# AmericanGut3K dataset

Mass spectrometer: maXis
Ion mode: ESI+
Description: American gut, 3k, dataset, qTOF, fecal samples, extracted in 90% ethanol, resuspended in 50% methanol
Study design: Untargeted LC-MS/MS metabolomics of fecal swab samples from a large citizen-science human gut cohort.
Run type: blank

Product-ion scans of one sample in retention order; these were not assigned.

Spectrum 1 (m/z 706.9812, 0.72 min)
644.0139 100
603.0186 19
706.9803 19
602.0259 16
644.3415 15
435.9710 14
582.0250 14
644.9849 13
289.9463 12
553.9604 12
643.9355 12
657.2456 11
657.9735 11
331.9520 10
556.7621 10
415.9072 9
269.9242 9
646.0168 9
658.8574 9
601.9797 8
689.9970 8
330.9061 8
452.2725 8
650.9980 8
645.1196 7
687.9536 7
205.9847 7
519.9981 7
628.6551 7

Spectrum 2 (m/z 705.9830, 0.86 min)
644.0109 100
705.9844 44
602.0281 13
645.0249 9
646.0009 8
320.8640 8
574.8964 6
455.9900 6
396.9462 5
384.9536 5
581.8966 5
81.0966 4
423.2506 4
553.0410 4
264.9254 4
460.7470 4
586.8049 4
613.7993 4
603.0458 4
253.9135 4
361.9340 4
551.9859 4
703.9860 4
540.0101 3
622.0274 3
435.9778 3
582.0131 3
686.7209 3
287.9369 3
520.1491 3

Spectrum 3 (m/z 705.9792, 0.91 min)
644.0057 100
705.9843 56
602.0306 18
645.0067 14
444.7895 8
685.9404 8
268.9728 7
470.9170 6
360.9766 6
373.9659 6
615.6746 6
533.6204 6
207.9789 5
688.0231 5
603.0180 5
670.9805 5
369.7908 5
542.0160 5
599.7281 5
633.7755 5
203.9556 5
393.9672 4
450.8116 4
582.0308 4
596.8666 4
612.7100 4
622.0383 4
646.0453 4
90.9744 4
519.0721 4
696.2039 4

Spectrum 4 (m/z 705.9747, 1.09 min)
705.9760 100
644.0125 72
602.0247 21
518.0089 12
393.9669 9
125.0124 9
645.0107 9
84.9109 7
83.0600 6
599.9612 6
643.9418 6
203.9679 6
689.8091 6
331.9582 6
571.7186 6
518.7888 5
623.0343 5
595.1813 5
604.0287 5
206.9586 4
359.9086 4
466.8698 4
474.8203 4
489.9205 4
540.0018 4
554.3528 4
597.2365 4
603.0159 4

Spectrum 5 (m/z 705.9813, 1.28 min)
644.0131 100
705.9794 74
602.0240 48
307.9506 17
645.0063 15
518.0079 12
658.9772 11
677.9943 10
373.9626 10
535.8869 9
551.9458 9
686.9923 9
206.9704 9
351.9534 9
643.9388 9
608.9124 8
410.7388 8
311.2222 8
517.9722 8
541.0045 8
582.0296 8
590.8268 8
612.2452 8
331.9455 7
574.7848 7
665.0286 7
457.9241 7
254.9194 7
646.0175 7
601.7826 6
340.2130 6
350.9430 6
227.0560 6
597.9634 6
642.0139 5

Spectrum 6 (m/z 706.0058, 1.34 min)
644.0103 100
645.0215 24
602.0204 15
327.9382 11
646.0188 11
455.9950 7
648.4958 7
661.5261 7
168.0031 7
276.1529 7
437.9851 7
244.9116 6
562.9811 6
622.0609 6
369.8946 6
540.0054 6
84.9096 5
268.9129 5
473.9319 5
650.7650 5
84.9598 5
428.2998 5
520.0095 5
643.8861 5
326.0177 5
579.9882 5
373.9586 4
490.0434 4
316.9403 4
419.1848 4
622.0333 4
370.7888 4
603.0324 4
659.1979 4
690.0021 4

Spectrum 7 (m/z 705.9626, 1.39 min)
644.0160 100
602.0149 21
597.9621 13
564.7534 10
645.0165 10
562.0111 9
315.3109 8
582.0237 8
455.9818 8
646.0226 8
515.9263 7
644.9773 6
654.6981 6
351.9321 6
583.0754 6
589.3185 6
177.1624 5
435.9788 5
667.1965 5
677.9781 5
686.9590 5
330.9419 5
541.0138 5

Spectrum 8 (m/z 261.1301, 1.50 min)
261.1295 100
135.1205 11
239.1104 10
216.0534 9
192.0876 8
194.9668 8
97.9912 5

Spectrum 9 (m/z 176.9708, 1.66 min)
119.0487 100
125.0026 84
167.0220 74
170.9669 72
149.0546 67
158.0043 63
172.0269 60
88.9538 58
150.0118 58
131.0038 56
149.0151 56
154.9353 47
84.9586 42
112.9879 40
168.0231 40

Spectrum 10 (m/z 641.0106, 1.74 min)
641.0024 100
602.0200 82
562.0058 36
474.2715 27
396.9673 24
236.8513 22
603.0294 22
375.9412 21
504.7360 19
287.9406 18
355.9433 18
383.1838 17
249.9276 16
604.0157 16

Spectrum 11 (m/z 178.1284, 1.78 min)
119.0458 100
91.0514 66
136.9317 47
122.9525 38
149.0091 32
174.9846 32
146.9601 26
116.0695 21
150.0126 18

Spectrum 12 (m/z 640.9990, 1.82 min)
641.0074 100
602.0182 96
603.0429 51
573.9026 39
273.8634 31
358.0051 31
518.6613 29
552.0624 28
352.7756 27
402.7812 27
511.7405 27
637.9736 27
299.1762 23
331.9487 23
244.9274 22
361.4255 22
557.2125 20
460.9740 19
499.9525 19
612.4800 19
